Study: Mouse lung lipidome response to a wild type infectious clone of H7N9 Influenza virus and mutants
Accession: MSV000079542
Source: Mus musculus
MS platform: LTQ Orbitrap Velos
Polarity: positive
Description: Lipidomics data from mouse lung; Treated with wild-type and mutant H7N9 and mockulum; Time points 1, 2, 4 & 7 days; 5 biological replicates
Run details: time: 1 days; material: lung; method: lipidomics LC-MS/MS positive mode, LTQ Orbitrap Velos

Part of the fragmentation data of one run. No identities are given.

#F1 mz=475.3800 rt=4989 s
strong (>30%): 419.2537 457.3823
medium (5-30%): 141.1276 155.1136 237.1791 239.0957 289.1117 303.1804 307.2437 317.1731 321.2604 329.0630 335.2512 363.2690 387.3373 415.2827 417.3187 458.4029

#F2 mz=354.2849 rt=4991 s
strong (>30%): 103.0495 175.0604 337.2144
medium (5-30%): 336.3689

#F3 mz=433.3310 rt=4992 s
strong (>30%): 85.0905 127.0528 141.0280 275.0324 289.0389 320.8540 322.8670
medium (5-30%): 99.0717 148.9451 208.9380 210.8899 293.1108 307.1438 318.8734 373.1653 415.3009 416.2990
weak (<5%): 321.8073

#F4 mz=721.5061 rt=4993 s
strong (>30%): 661.6025 703.6320
medium (5-30%): 184.0327 423.2003 485.1988 533.4307 573.1931 575.4429 589.4417 591.3932 597.6337 623.5491 647.4767 663.5135 665.4540 685.6073 702.9094 704.5833

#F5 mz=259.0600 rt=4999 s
strong (>30%): 156.9066 199.1285 217.0572 231.1371 241.1503 242.1162
medium (5-30%): 105.0835 123.1535 157.9715 169.1053 175.0403 185.1156 189.1744 191.0313 200.1178 201.2162 213.1133 215.0503

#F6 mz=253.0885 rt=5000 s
strong (>30%): 211.0449 235.1725
medium (5-30%): 168.9539 179.0782 192.9701 195.0482 197.0328 207.1626 217.1551
weak (<5%): 123.1567 139.0986 225.2289 236.2469

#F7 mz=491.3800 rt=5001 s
strong (>30%): 473.3748
medium (5-30%): 255.0982 321.3432 377.3426 391.3914 392.3258 403.2675 417.3701 431.2962 433.4497 434.9220 446.3535 447.5205 449.4406 450.0674 455.2562 474.4212 482.6969

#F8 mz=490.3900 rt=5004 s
strong (>30%): 391.2473 472.3947 473.3955
medium (5-30%): 363.4102 390.2629 402.2379 403.1696 428.4461 430.2909 431.2045 432.3277 433.2130 434.3708 445.3227 450.1017 454.4201 455.2577 456.2307

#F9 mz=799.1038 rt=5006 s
strong (>30%): 739.5868 740.6277 780.8016 781.8362
medium (5-30%): 183.9790 410.9825 524.6675 525.5162 604.9233 657.6016 669.5317 710.5759 711.5282 737.7501 738.7642 755.5729 756.5701 765.3101

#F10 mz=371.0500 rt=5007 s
strong (>30%): 259.1139 328.9639 353.1947 355.0891
medium (5-30%): 128.9773 147.0109 195.0450 241.1807 255.1634 269.1125 294.9887 311.0481 354.1783
weak (<5%): 239.1215 253.0580 297.2068 313.1086 329.8761

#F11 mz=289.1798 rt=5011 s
strong (>30%): 106.0889 229.0667 271.2032 272.1731
medium (5-30%): 89.0626 107.1014 121.0108 151.0612 205.0834 213.0980 227.2291 228.1744 230.0344 231.1582 243.1417 245.1551 253.2556 261.3099

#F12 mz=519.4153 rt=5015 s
strong (>30%): 501.4222 519.4103
medium (5-30%): 255.0904 313.1877 327.2440 387.2663 420.3372 431.2851 445.2644 457.3484 459.2384 461.3082 475.3850 477.3129 483.4858 500.3808 502.3285 503.2849

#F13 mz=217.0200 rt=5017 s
strong (>30%): 155.1260 157.0968 173.0276 175.9662 199.1069
medium (5-30%): 115.0870 128.9873 133.1661 142.9879 158.0489 161.1983 171.1563 174.1564 200.1508
weak (<5%): 123.0596 181.1000 185.1602 189.1559

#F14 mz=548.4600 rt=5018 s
strong (>30%): 100.1121
medium (5-30%): 101.1155 123.0801 305.1422 306.1432
weak (<5%): 99.0433 113.0588 160.8458 184.8952 192.9393 341.3021 527.1689 530.4896

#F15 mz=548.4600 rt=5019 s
strong (>30%): 488.3665 530.4686 531.3265
medium (5-30%): 305.1645 417.3233 418.2641 448.5406 449.3143 453.0573 475.2895 486.5229 489.3501 490.3494 505.0617 512.2653 513.2651 529.7039 532.0646

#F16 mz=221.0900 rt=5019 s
strong (>30%): 118.9838 161.0307 221.0877
medium (5-30%): 102.9525 104.9681 116.9682 132.9994 179.0413

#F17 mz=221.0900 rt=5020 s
strong (>30%): 160.9559 203.1138
medium (5-30%): 109.1307 123.0407 137.0536 149.0372 151.1029 163.0314 164.1239 165.1035 175.0318 177.0700 179.1397 185.0772 193.0579
weak (<5%): 132.9595 146.9622 179.9137

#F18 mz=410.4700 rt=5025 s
strong (>30%): 410.4654
medium (5-30%): 216.9081 392.3490
weak (<5%): 123.1197 217.8980 267.1445 298.1714 311.2326 322.2544 336.3442 350.2114 351.1786 352.2809 353.2021 369.0061 374.3914 375.2517 393.2737

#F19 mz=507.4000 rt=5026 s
strong (>30%): 447.4178 449.7554 462.3557 489.4403
medium (5-30%): 293.1127 419.4022 448.5054 461.3964 463.4601 471.4539 488.8171 490.3001
weak (<5%): 321.2307 391.3513 407.2895 433.5049 445.4283 498.7180

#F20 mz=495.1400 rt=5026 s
strong (>30%): 259.0648
medium (5-30%): 383.1406 439.2029

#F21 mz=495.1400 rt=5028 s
strong (>30%): 258.9866
medium (5-30%): 435.2974 439.1833 477.3650
weak (<5%): 476.4431

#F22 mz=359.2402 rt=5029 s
strong (>30%): 271.1524 299.1667 317.2470 341.2334 342.2254
medium (5-30%): 123.0771 137.0292 197.1591 205.1215 247.2233 285.2347 300.1674 301.1870 302.2387 303.3381 314.2159 315.2692 323.2297

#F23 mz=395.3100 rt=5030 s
strong (>30%): 377.3622
medium (5-30%): 109.0570 111.1158 123.0288 136.9685 151.0484 165.0953 191.1520 193.1553 307.2331 321.2364 335.2517 337.2095 349.3519 351.2567 359.2724 378.2018 395.3119

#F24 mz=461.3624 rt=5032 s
strong (>30%): 149.0232
medium (5-30%): 100.1118 255.1203 269.1347 329.1559 387.1694
weak (<5%): 197.0794 389.2519

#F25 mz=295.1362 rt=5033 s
strong (>30%): 237.0247 277.1704
medium (5-30%): 123.0236 149.1246 181.0694 221.1080 235.0518 249.1855 253.0726 259.1423
weak (<5%): 137.1025 159.1496 207.1232 238.1530 239.1902 241.1663 267.2987 278.1536

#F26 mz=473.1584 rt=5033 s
strong (>30%): 195.0358 237.0829
medium (5-30%): 103.0755 116.9680 267.1204 361.1576 417.2180
weak (<5%): 100.1119 181.0831 209.0783 255.1204 296.9430 325.1615 341.1550

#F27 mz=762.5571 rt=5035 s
strong (>30%): 100.1122 184.0732
medium (5-30%): 495.2661 551.3276 607.3904
weak (<5%): 185.0766

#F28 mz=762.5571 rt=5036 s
strong (>30%): 663.4800
medium (5-30%): 184.0071 607.4330 744.7450
weak (<5%): 745.7178

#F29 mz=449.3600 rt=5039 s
strong (>30%): 141.0899 142.1208 289.2311 290.1952 291.1571 309.1914 431.3839
medium (5-30%): 86.1041 99.0374 100.1302 143.0859 149.0576 150.0665 308.2011 389.3769 391.3304 403.4413 432.3906

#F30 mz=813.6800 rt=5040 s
strong (>30%): 183.9902 795.7429
medium (5-30%): 628.5645 673.5966 754.7308 795.0175
weak (<5%): 753.7435 755.7091 796.7615

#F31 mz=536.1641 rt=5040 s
strong (>30%): 149.0449 281.0513 299.0620 415.0370
medium (5-30%): 100.1123 147.0656 167.0555 221.0842 223.0633 239.0947 326.9656 341.0184 344.9763 359.0285 417.8583
weak (<5%): 225.0432 476.8704

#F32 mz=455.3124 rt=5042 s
strong (>30%): 437.3065 438.4643
medium (5-30%): 193.1252 209.0625 267.1669 281.2170 315.1322 323.2000 325.2630 329.3112 341.2957 367.3214 381.2892 395.3541 397.3240 409.3985 413.3453 419.3609

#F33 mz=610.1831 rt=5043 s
strong (>30%): 149.0449 221.0842 281.0511 285.0096 299.0617 355.0699
medium (5-30%): 100.1123 167.0556 225.0437 239.0946 266.9988 283.2632 311.2925 344.9760 400.9846 415.0365 418.9952
weak (<5%): 268.9800

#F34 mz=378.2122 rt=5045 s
strong (>30%): 360.2226 361.2553
medium (5-30%): 97.1209 99.0222 100.0942 113.0674 123.0627 140.9560 248.2115 290.2802 315.2483 318.1982 319.1134 320.1180 332.2887 342.2274 343.2738 359.3360

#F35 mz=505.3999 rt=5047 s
strong (>30%): 445.4011 487.4144 505.4042
medium (5-30%): 283.0222 323.2465 365.2763 391.4669 429.2760 431.3617 446.3407 447.1334 448.1082 460.4124 461.2803 469.5292 473.3636 488.3280 497.0517

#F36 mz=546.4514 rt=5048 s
strong (>30%): 447.3120
medium (5-30%): 528.4775 529.4072
weak (<5%): 448.0908 458.4048 486.2602

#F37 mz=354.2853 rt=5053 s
strong (>30%): 103.0573 175.0912
medium (5-30%): 337.2443

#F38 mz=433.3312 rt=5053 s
strong (>30%): 127.0344 141.0139 275.1135 289.0897 293.1119 320.8863 322.8729
medium (5-30%): 99.0701 148.9930 208.9613 210.9997 307.2066 318.8921 373.2413 415.4020 416.2572 433.3335
weak (<5%): 321.9283

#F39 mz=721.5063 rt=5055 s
strong (>30%): 184.0733
medium (5-30%): 123.0427 124.9993 185.0769 207.1006
weak (<5%): 100.1112 130.8286 163.8363 168.8047 173.0176 242.7477 277.8895 399.1653 497.2955 652.5513 708.6220

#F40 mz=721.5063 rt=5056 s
strong (>30%): 184.1287 575.3406 661.5806 663.6016 703.5806
medium (5-30%): 313.3751 403.3419 433.3028 459.3604 573.4673 589.2279 591.3595 623.6031 647.6157 664.5806 685.6436 687.0525 704.5117

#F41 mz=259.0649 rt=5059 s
strong (>30%): 156.9803 199.1650 201.1382 217.0841 231.2338 241.2307 242.1539
medium (5-30%): 111.1104 139.1019 151.1377 167.1263 177.1961 189.0734 200.1231 203.1360 213.2387 218.0404 223.1167

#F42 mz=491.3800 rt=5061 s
strong (>30%): 431.2686 473.3821
medium (5-30%): 329.1161 392.2857 403.3090 417.2793 432.2660 433.3682 435.2328 449.6789 455.3348 474.3237 482.7907 483.5479
weak (<5%): 193.0892 297.2263 347.3239 415.1034

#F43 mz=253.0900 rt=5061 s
strong (>30%): 108.9266 168.9839
medium (5-30%): 100.1122 116.9679 126.9372 132.9628 150.9736 195.0359 211.0307
weak (<5%): 109.1012 123.0805 179.0677 235.1671

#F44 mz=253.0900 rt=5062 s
strong (>30%): 211.0114 235.1270
medium (5-30%): 168.9708 177.1335 193.0839 195.1138 207.1861 217.2425 236.0898
weak (<5%): 123.0265 165.0777 179.2173 196.0399 197.1284

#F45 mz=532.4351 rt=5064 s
strong (>30%): 433.2908 514.4995 515.4239
medium (5-30%): 458.3989 470.4671 471.4614 472.2746 473.3735 474.3275 475.3612 497.3605
weak (<5%): 195.0788 256.1939 400.2025 402.3439 420.1906 444.4766 469.3107

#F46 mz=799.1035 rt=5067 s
strong (>30%): 739.6504 740.7079 755.6277 780.8029 781.8135
medium (5-30%): 184.0709 429.1853 587.1276 605.0673 657.6432 699.7708 711.7775 725.5730 737.8027 738.6320 741.6200 756.5909 782.6663

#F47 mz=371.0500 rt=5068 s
strong (>30%): 259.1440 329.0377 353.2236 355.0987
medium (5-30%): 111.1360 128.9668 147.0246 195.0330 241.1613 295.0474 311.0678 313.1569 354.4250
weak (<5%): 255.2042 259.7558 283.2001 335.3333

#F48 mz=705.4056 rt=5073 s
strong (>30%): 184.0729 259.0645
medium (5-30%): 100.1121 123.0414 181.0840 185.0766 195.0996 453.2186 469.3282 579.3595
weak (<5%): 183.0604 237.1104 292.3319 455.2329 519.2284 566.9448 629.5083 698.2463

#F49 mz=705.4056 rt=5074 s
strong (>30%): 259.0508 469.3460
medium (5-30%): 183.9938 579.4539 645.5076 647.5848 686.7538 687.6614
weak (<5%): 461.3411 517.1733 559.4816 617.6248 631.5115 669.5727

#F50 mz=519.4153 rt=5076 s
strong (>30%): 459.2675 501.4353
medium (5-30%): 195.1488 255.1624 271.1562 313.1337 327.1820 371.2383 387.2491 403.3193 431.3868 445.3185 457.5328 460.3200 461.2644 500.5380 502.3526 503.2702

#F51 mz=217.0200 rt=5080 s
strong (>30%): 155.0737 157.0797 172.9715 175.9455 199.1073
medium (5-30%): 111.1009 115.1545 156.0359 158.0689 161.1310 171.1463 175.1165 189.0891 198.1068 200.1273
weak (<5%): 91.0104 123.1357 174.1205

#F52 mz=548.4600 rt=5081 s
strong (>30%): 530.4212 531.4782
medium (5-30%): 305.2744 306.1608 387.2753 418.2874 448.3900 449.3581 461.3922 474.3745 475.3889 485.3651 488.4455 490.2807 491.2337 504.4733 512.2908 513.4183

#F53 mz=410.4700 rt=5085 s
strong (>30%): 216.9874 350.2437 392.2872 393.3256
medium (5-30%): 100.0785 123.1247 280.0796 311.2323 322.2934 351.1974 352.1737 353.1887 364.3787 365.3924 368.3682 369.2171 374.3307 375.2916

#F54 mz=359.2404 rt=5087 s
strong (>30%): 341.3158 359.2375
medium (5-30%): 122.9071 271.1761 299.1122 303.1866 317.2438 342.3370
weak (<5%): 137.1215 177.2292 179.0960 191.2014 227.0463 231.1154 253.2062 285.1873 301.0466 313.2837

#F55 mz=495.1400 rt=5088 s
strong (>30%): 259.0648
medium (5-30%): 383.1405 439.2029

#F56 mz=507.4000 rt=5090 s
strong (>30%): 462.4194 489.4167
medium (5-30%): 335.2548 345.1586 393.3389 419.3786 446.7204 447.4168 448.3691 449.4698 450.1828 461.4371 471.5267 490.3803
weak (<5%): 253.1681 377.1254 433.4264 463.4170

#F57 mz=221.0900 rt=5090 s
strong (>30%): 118.9838 161.0307 221.0880
medium (5-30%): 104.9681 179.0413
weak (<5%): 102.9526 116.9682 132.9995 160.9269

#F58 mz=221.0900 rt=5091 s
strong (>30%): 161.0203 203.0736
medium (5-30%): 121.1572 149.0727 163.1287 165.0870 175.1688 177.1662 179.0770 193.1483 204.1414
weak (<5%): 59.0801 137.0164 139.0380 147.1491 151.0327 159.1502 163.8635

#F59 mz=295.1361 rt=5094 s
strong (>30%): 237.0084 277.1236
medium (5-30%): 123.1246 149.1485 179.1522 221.1662 235.0858 253.1165 259.1295 278.0721
weak (<5%): 136.9963 151.1088 159.0684 161.1384 183.0523 249.2141 251.1082 267.2084

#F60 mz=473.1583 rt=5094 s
strong (>30%): 195.0358 237.0828
medium (5-30%): 103.0752 116.9679 123.0415 255.1206 267.1209 296.9421 361.1577 417.2184
weak (<5%): 100.1121 181.0834 209.0787 325.1607 341.1601

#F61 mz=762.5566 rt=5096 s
strong (>30%): 100.1122 184.0732
medium (5-30%): 495.2656 551.3279 607.3910
weak (<5%): 185.0769 663.4529

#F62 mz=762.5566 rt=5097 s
strong (>30%): 663.4912
medium (5-30%): 184.0019 607.3981 744.7603
weak (<5%): 702.6990 745.7844

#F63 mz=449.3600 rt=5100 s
strong (>30%): 141.0419 142.0609 290.1193 291.1244 309.1989 431.3422
medium (5-30%): 85.0530 86.0700 99.0525 100.0754 143.0463 289.1918 308.1205 361.3831 389.2794 391.2177 432.2021 433.1741

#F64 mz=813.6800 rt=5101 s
strong (>30%): 183.9603 795.7593
medium (5-30%): 628.6625 673.6975 753.5382 754.6674 755.7260
weak (<5%): 631.2402 728.6030 796.7437

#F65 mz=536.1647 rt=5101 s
strong (>30%): 149.0450 281.0515 299.0621 415.0370
medium (5-30%): 100.1124 147.0657 167.0556 221.0846 223.0636 239.0948 326.9662 341.0179 344.9769 359.0289
weak (<5%): 225.0428 417.8578 476.8731

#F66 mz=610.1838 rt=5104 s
strong (>30%): 149.0448 221.0840 281.0508 285.0095 299.0618 355.0696
medium (5-30%): 100.1121 167.0555 225.0428 239.0946 255.2311 266.9989 268.9784 283.2631 344.9767 400.9846 415.0357 418.9948

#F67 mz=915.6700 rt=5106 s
strong (>30%): 469.3786
medium (5-30%): 855.7778 897.8242
weak (<5%): 857.3552

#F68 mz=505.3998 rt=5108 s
strong (>30%): 447.0403 487.4096
medium (5-30%): 195.0247 249.1557 344.2555 375.2757 417.2227 427.3831 429.4209 431.2603 443.3284 445.3611 463.4034 469.4820 475.4015 478.8649 488.4675 497.1927

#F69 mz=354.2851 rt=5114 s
strong (>30%): 103.0540 175.0390 337.2560
medium (5-30%): 336.3805

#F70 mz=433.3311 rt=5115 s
strong (>30%): 85.1021 127.0452 141.0816 275.0488 289.0309 320.8523 322.9356
medium (5-30%): 148.9021 210.9443 293.0965 307.2056 318.8841 373.1774 415.2867
weak (<5%): 208.9427 321.7852 375.2542 416.2875

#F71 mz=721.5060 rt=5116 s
strong (>30%): 184.0732
medium (5-30%): 123.0412 181.0830 185.0775 195.1001
weak (<5%): 94.0428 108.0193 110.8942 137.8258 255.1021 267.1213 367.3673 581.0859

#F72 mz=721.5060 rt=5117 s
strong (>30%): 184.1177 589.5907 647.5233 661.5641 663.5001 703.1379 703.8086
medium (5-30%): 403.2793 477.4005 531.5077 559.4896 591.4607 605.5002 633.5804 664.5580 665.7520 685.9026 704.5499

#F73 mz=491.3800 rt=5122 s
strong (>30%): 431.2662 473.3567
medium (5-30%): 333.2221 377.4081 391.3593 392.3369 403.3314 417.2702 433.2891 435.2370 449.8603 455.3327 474.3459 482.8602
weak (<5%): 255.1952 303.3141 387.3111 456.3775

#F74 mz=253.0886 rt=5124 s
strong (>30%): 210.9986 235.1680
medium (5-30%): 59.0730 168.9371 193.1083 195.1364 217.1204
weak (<5%): 137.1083 151.1230 179.1013 197.2125 225.2292
